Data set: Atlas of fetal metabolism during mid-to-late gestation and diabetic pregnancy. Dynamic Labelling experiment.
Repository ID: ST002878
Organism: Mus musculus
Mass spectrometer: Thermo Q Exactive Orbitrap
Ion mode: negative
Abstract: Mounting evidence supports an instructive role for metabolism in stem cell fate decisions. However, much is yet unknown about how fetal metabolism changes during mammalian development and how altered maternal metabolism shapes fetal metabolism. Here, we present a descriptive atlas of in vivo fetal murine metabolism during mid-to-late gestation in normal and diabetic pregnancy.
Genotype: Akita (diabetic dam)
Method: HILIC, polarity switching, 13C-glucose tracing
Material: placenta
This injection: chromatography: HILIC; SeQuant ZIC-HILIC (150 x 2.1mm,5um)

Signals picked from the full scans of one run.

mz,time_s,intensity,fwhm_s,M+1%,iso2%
117.0177,530,1.4e5,17,-,-
75.0072,530,1.4e5,37,-,-
228.9951,530,1.2e5,27,-,-
157.0101,530,7.3e4,27,-,-
444.0892,530,6.2e4,17,-,-
221.0108,530,6.0e4,17,-,-
219.0472,530,5.7e4,13,-,-
177.0389,530,4.8e4,13,-,-
605.1907,530,4.5e4,58,-,-
348.9535,530,4.2e4,23,-,-
205.0509,530,3.1e4,13,-,-
360.9688,530,3.0e4,14,-,-
270.0278,530,2.7e4,67,-,-
644.1778,530,2.4e4,20,-,-
119.0332,530,2.3e4,37,-,-
388.9640,530,2.3e4,17,-,-
295.9651,530,1.9e4,31,-,-
192.0216,530,1.4e4,44,-,-
168.9891,533,1.9e5,20,-,-
289.1141,533,1.9e5,14,-,-
405.0994,533,1.3e5,24,-,-
425.1280,533,1.1e5,27,23,-
221.0652,533,9.4e4,27,-,-
443.1385,533,6.5e4,27,-,-
281.0865,533,5.0e4,24,-,-
271.1036,533,4.2e4,14,-,-
263.0761,533,2.8e4,17,-,-
358.1238,533,2.4e4,14,-,-
421.0732,533,2.3e4,20,-,-
171.9990,533,2.2e4,17,-,-
453.0184,537,1.7e5,17,15,-
706.9853,537,1.3e5,17,-,-
685.0035,537,1.2e5,17,16,-
535.0344,537,1.1e5,24,17,-
603.0009,537,5.1e4,14,-,-
728.9672,537,4.9e4,17,-,-
593.0469,537,4.7e4,17,-,-
426.0628,537,4.5e4,14,-,-
313.0334,537,3.7e4,37,-,-
750.9487,537,3.4e4,14,-,-
386.0141,537,3.2e4,14,-,-
246.9668,537,3.1e4,14,-,-
624.9827,537,3.1e4,14,-,-
286.0120,537,2.6e4,82,-,-
609.0084,540,1.4e5,21,19,-
175.0345,540,1.4e5,20,-,-
285.0291,540,8.5e4,17,-,-
447.0606,540,8.0e4,17,-,-
402.0786,540,7.0e4,17,-,-
282.0272,540,6.8e4,24,-,-
283.5240,540,5.8e4,17,-,-
630.9902,540,5.4e4,14,-,-
565.0908,540,4.6e4,14,-,-
590.0367,540,4.1e4,14,-,-
304.0594,540,3.1e4,14,-,-
240.8884,540,2.7e4,69,-,-
307.9938,540,1.9e4,62,-,-
330.9002,540,1.3e4,34,-,-
201.9847,540,1.3e4,38,-,-
269.2111,540,1.2e4,45,-,-
203.1023,543,8.9e4,14,-,-
772.2158,543,5.8e4,14,-,-
258.9908,543,4.4e4,17,-,-
259.0115,543,2.6e4,34,-,-
387.1064,543,1.9e4,14,-,-
385.6037,543,1.8e4,14,-,-
316.0233,543,1.6e4,14,-,-
184.0601,543,1.1e4,42,-,-
180.5202,547,1.9e5,17,-,-
282.0832,547,1.5e5,17,-,-
536.0662,547,1.3e5,17,-,-
209.0288,547,9.7e4,28,-,-
150.0404,547,8.2e4,17,-,-
440.0258,547,4.7e4,17,-,-
200.9849,547,3.9e4,17,-,-
460.0258,547,3.2e4,17,-,-
201.0756,547,1.4e4,110,-,-
406.0127,550,1.6e5,17,-,-
482.0073,550,1.1e5,17,-,-
281.0032,550,7.1e4,27,-,-
503.9893,550,6.4e4,17,-,-
362.0258,550,5.8e4,17,-,-
427.9943,550,5.6e4,17,-,-
525.9710,550,5.0e4,17,-,-
400.0047,550,4.1e4,14,-,-
547.9531,550,3.2e4,14,-,-
263.0404,550,3.0e4,31,-,-
421.9866,550,2.8e4,14,-,-
280.8811,550,2.1e4,45,-,-
220.9171,550,1.8e4,45,-,-
99.9242,550,1.2e4,35,-,-
116.9329,550,1.1e4,42,-,-
265.0415,554,1.8e5,21,-,-
383.9986,554,9.1e4,17,-,-
262.0314,554,8.6e4,21,-,-
198.9995,554,8.3e4,21,-,-
349.0526,554,8.3e4,24,-,-
336.9983,554,4.3e4,17,-,-
138.9785,554,3.2e4,17,-,-
356.9976,554,3.1e4,17,-,-
160.9605,554,2.6e4,14,-,-
212.9533,554,2.6e4,14,-,-
196.9274,554,2.5e4,69,-,-
168.9797,554,2.3e4,17,-,-
414.9751,554,2.3e4,21,-,-
316.0331,554,1.8e4,14,-,-
199.0961,554,1.4e4,828,-,-
131.0698,554,1.4e4,697,-,-
140.9848,554,1.3e4,14,-,-
291.1987,554,1.2e4,83,-,-
236.1040,554,1.2e4,45,-,-
96.9867,554,1.1e4,31,-,-
647.9265,557,4.7e4,14,-,-
118.9970,557,2.7e4,21,-,-
543.9415,557,2.4e4,14,-,-
357.0687,557,2.4e4,14,-,-
73.9128,557,2.3e4,25,-,-
331.0704,557,1.7e4,62,-,-
269.2475,557,1.3e4,707,-,-
166.9558,557,1.2e4,35,-,-
207.9356,557,9.8e3,31,-,-
549.9497,561,1.2e5,18,-,-
187.1073,561,1.1e5,14,-,-
323.0271,561,1.0e5,21,-,-
424.9751,561,8.2e4,21,-,-
625.9446,561,5.0e4,18,-,-
313.1700,561,4.5e4,18,-,-
571.9315,561,3.9e4,14,-,-
669.9087,561,3.5e4,14,-,-
446.9567,561,3.1e4,14,-,-
263.1600,561,3.1e4,14,-,-
158.9233,561,2.8e4,14,-,-
293.1343,561,2.2e4,14,-,-
359.9875,561,1.8e4,14,-,-
209.0892,561,1.4e4,14,-,-
144.1095,561,1.3e4,802,-,-
155.0697,561,1.0e4,31,-,-
208.9332,564,8.4e4,35,-,-
335.1558,564,8.1e4,14,-,-
317.0975,564,7.2e4,14,-,-
308.9770,564,5.1e4,14,-,-
271.9988,564,4.6e4,14,-,-
286.9109,564,4.4e4,31,-,-
210.9302,564,3.7e4,31,-,-
210.9999,564,3.7e4,18,-,-
288.9078,564,2.3e4,28,-,-
258.9022,564,1.7e4,42,-,-
310.9007,564,1.6e4,17,-,-
156.9503,564,1.1e4,31,-,-
167.0523,564,9.7e3,31,-,-
209.9327,564,8.5e3,17,-,-
127.0385,564,8.0e3,17,-,-
232.9233,568,1.6e5,35,-,-
190.0342,568,1.2e5,21,-,-
224.9144,568,1.1e5,69,-,-
173.9559,568,5.3e4,38,-,-
244.9045,568,4.9e4,52,-,-
206.9485,568,4.7e4,52,-,-
567.1515,568,3.9e4,25,-,-
763.1881,568,3.6e4,25,24,-
198.9351,568,3.5e4,69,-,-
304.8997,568,3.4e4,49,-,-
545.1698,568,3.4e4,21,-,-
587.1800,568,3.1e4,21,-,-
589.1333,568,2.7e4,21,-,-
312.0102,568,2.5e4,38,-,-
370.8706,568,1.9e4,45,-,-
400.8664,568,1.9e4,31,-,-
221.0652,568,1.6e4,17,-,-
701.1885,568,1.3e4,14,-,-
709.1749,568,1.2e4,14,-,-
290.0281,568,1.1e4,21,-,-
218.9094,568,9.8e3,28,-,-
132.8663,568,9.3e3,21,-,-
162.0473,568,9.0e3,17,-,-
228.9305,571,1.8e5,45,-,-
162.9590,571,1.4e5,42,-,-
188.9378,571,1.1e5,49,-,-
687.1934,571,7.8e4,25,31,-
204.9118,571,7.3e4,55,-,-
73.9136,571,4.9e4,17,-,-
264.9072,571,4.9e4,55,-,-
334.8947,571,4.3e4,38,-,-
991.6865,571,2.2e4,14,-,-
312.9129,571,2.1e4,31,-,-
350.8685,571,1.9e4,35,-,-
238.9278,571,1.9e4,45,-,-
991.4858,571,1.9e4,21,-,-
268.9233,571,1.8e4,31,-,-
785.1702,571,1.6e4,14,-,-
280.9017,571,1.5e4,31,-,-
234.9199,571,1.4e4,21,-,-
793.1581,571,1.4e4,14,-,-
298.9123,571,1.3e4,28,-,-
144.9738,571,1.2e4,35,-,-
175.0607,571,1.1e4,21,-,-
74.0251,571,1.1e4,14,-,-
386.8448,571,8.2e3,17,-,-
246.0558,571,8.2e3,14,-,-
742.0652,575,1.6e5,14,24,-
309.5052,575,9.9e4,18,-,-
274.1398,575,7.7e4,14,-,-
294.9023,575,4.9e4,45,-,-
174.9531,575,3.7e4,35,-,-
338.0649,575,3.6e4,14,-,-
310.8764,575,3.5e4,42,-,-
155.9453,575,3.4e4,35,-,-
216.9328,575,2.7e4,14,-,-
233.9228,575,2.3e4,25,-,-
156.9426,575,2.2e4,35,-,-
277.9234,575,2.1e4,35,-,-
256.9256,575,1.9e4,14,-,-
377.9811,575,1.8e4,25,-,-
304.0773,575,1.5e4,14,-,-
868.2900,575,1.3e4,24,-,-
194.9385,575,1.3e4,35,-,-
156.9535,575,1.1e4,18,-,-
347.9861,575,1.1e4,42,-,-
260.9276,575,1.1e4,31,-,-
314.8845,575,9.2e3,14,-,-
417.9736,575,8.9e3,14,-,-
228.9481,578,5.1e4,17,-,-
268.9410,578,3.6e4,14,-,-
229.0451,578,2.0e4,14,-,-
171.9588,578,2.0e4,42,-,-
320.8940,578,2.0e4,28,-,-
767.2423,578,1.9e4,34,-,-
292.8904,578,1.8e4,31,-,-
237.9308,578,1.6e4,28,-,-
166.0600,578,1.5e4,45,-,-
178.9324,578,1.3e4,31,-,-
162.0657,578,1.2e4,18,-,-
210.9709,582,1.9e5,21,-,-
206.9662,582,1.3e5,17,-,-
287.9521,582,7.5e4,21,-,-
270.9380,582,6.8e4,21,-,-
138.9859,582,5.6e4,21,-,-
110.9684,582,4.1e4,14,-,-
209.9745,582,4.1e4,17,-,-
289.9480,582,3.3e4,14,-,-
322.0431,582,3.0e4,17,-,-
205.0339,582,2.4e4,41,-,-
192.9601,582,2.3e4,14,-,-
303.0820,585,1.9e5,14,-,-
285.0717,585,1.3e5,11,-,-
236.0221,585,9.9e4,14,-,-
105.0178,585,7.6e4,24,-,-
262.9617,585,4.8e4,14,-,-
313.0026,585,4.7e4,42,-,-
96.9549,585,4.6e4,17,-,-
182.9870,585,1.2e4,732,-,-
288.9581,589,1.7e5,14,-,-
351.0552,589,1.4e5,14,-,-
611.1819,589,1.2e5,13,-,-
649.0972,589,1.1e5,17,-,-
366.9349,589,1.1e5,14,-,-
332.0291,589,1.0e5,14,-,-
665.0652,589,9.8e4,17,-,-
246.0607,589,8.3e4,14,-,-
282.9518,589,8.0e4,14,-,-
162.9562,589,6.2e4,17,-,-
204.9975,589,5.9e4,20,-,-
138.9690,589,5.7e4,20,-,-
140.0701,589,5.2e4,86,-,-
158.0806,589,5.0e4,14,-,-
318.0925,589,4.2e4,17,-,-
211.9950,589,4.1e4,14,-,-
326.0415,589,3.4e4,20,-,-
116.9814,589,3.0e4,20,-,-
610.0534,589,2.9e4,14,-,-
300.0381,589,1.9e4,14,-,-
136.9898,589,1.5e4,100,-,-
200.9848,589,1.4e4,17,-,-
114.9566,589,1.4e4,822,-,-
100.0024,589,1.1e4,208,-,-
338.0471,592,1.9e5,17,-,-
306.0748,592,1.4e5,17,-,-
775.0568,592,1.1e5,17,33,-
296.0622,592,1.0e5,13,-,-
70.3481,592,8.5e4,13,-,-
667.0619,592,7.8e4,17,43,49
671.0792,592,6.2e4,17,-,-
797.0385,592,5.0e4,17,-,-
851.0431,592,4.6e4,13,-,-
693.0640,592,4.1e4,17,-,-
143.0445,592,3.9e4,13,-,-
254.9899,592,3.8e4,13,-,-
297.0815,592,3.5e4,13,-,-
398.0140,592,3.4e4,13,-,-
873.0278,592,3.3e4,13,-,-
291.0818,592,3.2e4,13,-,-
699.0697,592,3.1e4,20,-,-
333.0269,592,2.8e4,13,-,-
215.0547,592,2.3e4,20,-,-
70.3472,592,2.0e4,14,-,-
148.9509,592,1.9e4,718,-,-
199.0054,592,1.8e4,104,-,-
146.9858,592,1.6e4,684,-,-
155.1061,592,1.4e4,835,-,-
224.0816,592,1.4e4,572,-,-
297.2421,592,1.3e4,238,-,-
172.9911,592,1.2e4,90,-,-
240.1421,592,1.2e4,90,-,-
177.0905,592,1.1e4,585,-,-
125.0956,592,1.0e4,570,-,-
158.9329,595,1.9e5,24,-,-
194.9260,595,1.6e5,13,-,-
194.9353,595,1.0e5,17,-,-
325.5181,595,9.4e4,17,-,-
319.5649,595,8.2e4,14,-,-
98.9627,595,7.2e4,20,-,-
175.0232,595,6.8e4,17,-,-
275.0872,595,6.6e4,13,-,-
96.9619,595,6.4e4,10,-,-
97.9579,595,6.4e4,20,-,-
254.9101,595,4.8e4,13,-,-
253.9130,595,4.8e4,13,-,-
308.0467,595,4.4e4,20,-,-
134.9143,595,4.1e4,20,-,-
218.9039,595,4.1e4,13,-,-
336.8572,595,3.8e4,10,-,-
232.8820,595,3.8e4,13,-,-
348.9006,595,3.5e4,13,-,-
380.0136,595,3.5e4,17,-,-
819.0197,595,3.0e4,17,-,-
96.9624,595,2.6e4,20,-,-
218.9431,595,2.6e4,13,-,-
240.8790,595,2.3e4,20,-,-
286.0023,595,1.7e4,20,-,-
91.9199,595,1.3e4,14,-,-
124.9898,595,1.3e4,86,-,-
224.9049,599,1.5e5,24,-,-
139.0054,599,1.3e5,52,-,-
260.8721,599,9.2e4,20,-,-
652.0430,599,7.9e4,17,-,-
247.0558,599,6.8e4,17,-,-
273.0370,599,6.3e4,17,-,-
264.8977,599,6.0e4,24,-,-
175.9971,599,5.7e4,14,-,-
234.9123,599,5.5e4,24,-,-
395.0859,599,4.9e4,14,-,-
238.8995,599,4.5e4,28,-,-
265.1467,599,3.3e4,184,-,-
330.8692,599,3.3e4,24,-,-
258.8928,599,2.8e4,20,-,-
236.9105,599,2.7e4,20,-,-
174.9068,599,2.2e4,20,-,-
300.8741,599,1.9e4,20,-,-
849.2458,599,1.8e4,21,-,-
307.9845,599,1.4e4,17,-,-
374.9845,602,3.8e4,14,-,-
224.9144,606,1.0e5,161,-,-
198.9351,606,3.3e4,161,-,-
196.9273,606,2.0e4,41,-,-
207.9354,606,9.9e3,24,-,-
298.8943,606,9.7e3,24,-,-
72.0076,606,8.2e3,24,-,-
122.9053,606,7.8e3,28,-,-
264.9072,609,4.6e4,171,-,-
370.8706,609,2.4e4,35,-,-
240.8882,609,1.9e4,123,-,-
238.9277,609,1.9e4,157,-,-
280.8810,609,1.8e4,106,-,-
307.9936,609,1.7e4,177,-,-
286.0120,609,1.7e4,224,-,-
236.9201,609,1.5e4,171,-,-
167.9428,609,1.3e4,113,-,-
300.8835,609,1.3e4,106,-,-
352.0185,609,1.2e4,21,-,-
267.9567,609,1.1e4,28,-,-
320.8733,609,1.1e4,31,-,-
436.8422,609,1.1e4,35,-,-
460.8451,609,9.3e3,28,-,-
198.9163,609,9.3e3,24,-,-
209.0892,609,8.8e3,31,-,-
321.8938,609,8.1e3,24,-,-
336.0144,613,1.7e5,17,-,-
173.9559,613,9.5e4,35,14,-
155.9453,613,6.7e4,35,-,-
174.9531,613,6.4e4,38,-,-
196.0270,613,5.7e4,14,-,-
773.1945,613,4.5e4,17,-,-
304.8995,613,3.8e4,38,-,-
166.9734,613,3.4e4,45,-,-
357.9962,613,3.2e4,14,-,-
354.0596,613,2.3e4,14,-,-
929.2947,613,2.2e4,28,-,-
386.0932,613,1.8e4,21,-,-
307.1496,613,1.4e4,31,-,-
347.9859,613,1.2e4,167,-,-
354.8767,613,1.0e4,17,-,-
483.9447,613,9.8e3,24,-,-
322.8832,613,8.9e3,14,-,-
145.0126,613,7.9e3,28,-,-
201.9847,613,7.5e3,14,-,-
275.0162,616,7.3e4,21,-,-
989.3156,616,4.9e4,24,52,-
166.0163,616,4.3e4,17,-,-
234.9200,616,2.1e4,28,-,-
220.9171,616,1.7e4,164,-,-
